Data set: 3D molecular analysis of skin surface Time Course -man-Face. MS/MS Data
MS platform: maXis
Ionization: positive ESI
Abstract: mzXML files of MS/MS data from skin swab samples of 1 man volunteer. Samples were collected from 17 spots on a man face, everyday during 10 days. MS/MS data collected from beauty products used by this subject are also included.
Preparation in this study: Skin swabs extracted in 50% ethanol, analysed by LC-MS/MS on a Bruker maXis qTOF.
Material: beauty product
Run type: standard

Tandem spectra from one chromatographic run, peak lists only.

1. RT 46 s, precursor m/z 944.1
944.0; 1000
942.5; 96
922.1; 65
856.5; 78
834.5; 75
769.4; 78
727.0; 98
673.8; 63
552.0; 63
420.0; 104

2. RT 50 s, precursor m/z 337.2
337.4; 98
337.2; 230
337.1; 1000
335.2; 162
321.2; 201
294.2; 142
293.2; 196
289.1; 260
277.2; 177
240.9; 54

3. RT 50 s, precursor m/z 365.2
365.2; 121
365.2; 388
365.1; 1000
363.3; 293
347.3; 396
345.2; 250
305.5; 241
268.9; 319
255.1; 259

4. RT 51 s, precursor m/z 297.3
297.2; 388
257.3; 418
257.2; 1000
239.3; 653
235.7; 388
201.9; 531
193.2; 449
165.9; 388
133.1; 408
97.1; 408

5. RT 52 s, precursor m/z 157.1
157.1; 1000
147.0; 80
142.1; 81
142.0; 80
139.1; 101
138.9; 75
132.9; 89
115.3; 83
98.0; 81
95.1; 86

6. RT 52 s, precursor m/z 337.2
337.2; 286
337.1; 1000
336.8; 143
309.2; 218
293.0; 338
281.2; 233
263.0; 173
157.1; 398
123.7; 248
116.4; 316

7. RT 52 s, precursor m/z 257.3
257.2; 1000
255.2; 391
219.2; 293
216.9; 353
200.9; 353
196.1; 338
169.0; 376
153.1; 331
143.1; 293
121.1; 286

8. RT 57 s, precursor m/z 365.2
365.1; 1000
363.3; 386
363.1; 336
324.3; 322
321.2; 350
319.9; 293
308.9; 371
300.9; 322
289.3; 264
239.2; 271

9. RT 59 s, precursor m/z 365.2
365.3; 211
365.2; 295
365.1; 1000
337.2; 223
305.3; 199
286.1; 271
233.1; 229
226.9; 259
218.9; 247
215.1; 211

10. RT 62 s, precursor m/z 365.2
365.1; 1000
363.3; 854
363.2; 318
358.2; 446
343.9; 318
327.2; 373
229.4; 418
216.7; 236
215.0; 391
168.9; 273

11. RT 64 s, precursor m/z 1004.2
945.0; 690
944.0; 421
944.0; 1000
848.4; 452
806.5; 222
732.7; 238
622.2; 278
593.1; 254
553.2; 246
489.1; 206

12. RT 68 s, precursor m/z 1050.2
1033.0; 406
944.0; 1000
912.4; 614
878.4; 406
748.4; 584
534.3; 555
250.2; 475
129.1; 446
115.1; 505
114.1; 446

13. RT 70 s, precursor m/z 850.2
850.1; 823
808.0; 1000
676.0; 575
636.0; 425
299.9; 407
291.9; 469
257.0; 434
240.7; 434
221.9; 407
217.0; 425

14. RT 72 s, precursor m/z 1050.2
995.1; 525
958.1; 373
949.1; 381
944.0; 415
713.8; 339
398.8; 339
219.1; 475
129.1; 1000
121.1; 347
89.5; 458

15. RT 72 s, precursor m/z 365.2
365.2; 318
365.2; 270
365.1; 1000
363.3; 358
363.2; 344
329.2; 263
325.2; 297
310.1; 385
260.5; 243
185.0; 412

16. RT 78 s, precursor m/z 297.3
297.2; 1000
295.0; 182
278.2; 394
257.2; 384
239.0; 202
238.2; 525
179.1; 273
165.0; 51
111.1; 485
111.0; 293

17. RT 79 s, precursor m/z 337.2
337.2; 219
337.1; 1000
335.2; 194
305.2; 186
297.1; 148
292.9; 253
290.9; 181
277.2; 177
251.8; 186
155.1; 165

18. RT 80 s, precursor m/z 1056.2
1040.0; 216
996.9; 222
945.0; 235
944.0; 1000
895.3; 222
749.4; 383
744.4; 235
699.0; 271
540.9; 222
135.0; 259

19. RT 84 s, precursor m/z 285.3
285.3; 1000
285.1; 320
283.3; 380
283.2; 420
258.5; 350
224.1; 270
195.2; 310
192.2; 460
163.1; 440
153.1; 550

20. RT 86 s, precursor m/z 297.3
297.2; 1000
294.9; 292
276.2; 283
257.2; 283
239.2; 368
190.9; 368
159.7; 519
123.1; 462

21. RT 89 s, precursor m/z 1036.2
983.0; 272
949.4; 280
947.8; 296
945.0; 256
944.0; 1000
732.6; 328
652.9; 272
642.2; 312
557.8; 256
472.8; 288

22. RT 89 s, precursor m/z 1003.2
1001.7; 275
946.0; 444
945.0; 1000
944.0; 789
930.5; 331
928.8; 155
774.4; 218
691.1; 268
584.7; 225
524.8; 310

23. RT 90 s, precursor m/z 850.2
850.0; 954
812.6; 211
809.0; 204
808.0; 1000
806.9; 217
752.4; 204
676.0; 250
564.5; 197
371.0; 257
247.0; 303

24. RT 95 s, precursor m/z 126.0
110.0; 1000
107.5; 500

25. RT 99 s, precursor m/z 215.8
201.1; 93
179.1; 481
173.0; 1000
158.0; 796
146.2; 370
140.9; 519
138.9; 593
96.8; 500

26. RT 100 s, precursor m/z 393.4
393.3; 954
372.3; 444
370.2; 343
337.1; 639
331.2; 296
329.2; 306
312.2; 306
296.1; 389
233.2; 352
149.0; 1000

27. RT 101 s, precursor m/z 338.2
338.1; 583
322.9; 683
320.3; 533
313.2; 1000
247.3; 617
217.1; 516
203.9; 900
184.9; 516
158.4; 866
110.0; 917

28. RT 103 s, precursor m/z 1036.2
1014.3; 236
945.0; 350
944.0; 1000
823.7; 293
741.2; 407
699.8; 264
643.4; 293
603.0; 279
561.0; 229
407.1; 329

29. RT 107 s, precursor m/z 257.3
257.2; 1000
255.1; 319
231.9; 294
209.0; 256
199.0; 306
197.9; 275
179.5; 306
151.3; 325
125.1; 275
111.1; 337

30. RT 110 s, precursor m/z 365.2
365.1; 1000
341.6; 169
318.9; 246
309.2; 483
301.1; 246
268.0; 271
231.3; 407
222.9; 381
218.0; 220
107.2; 220
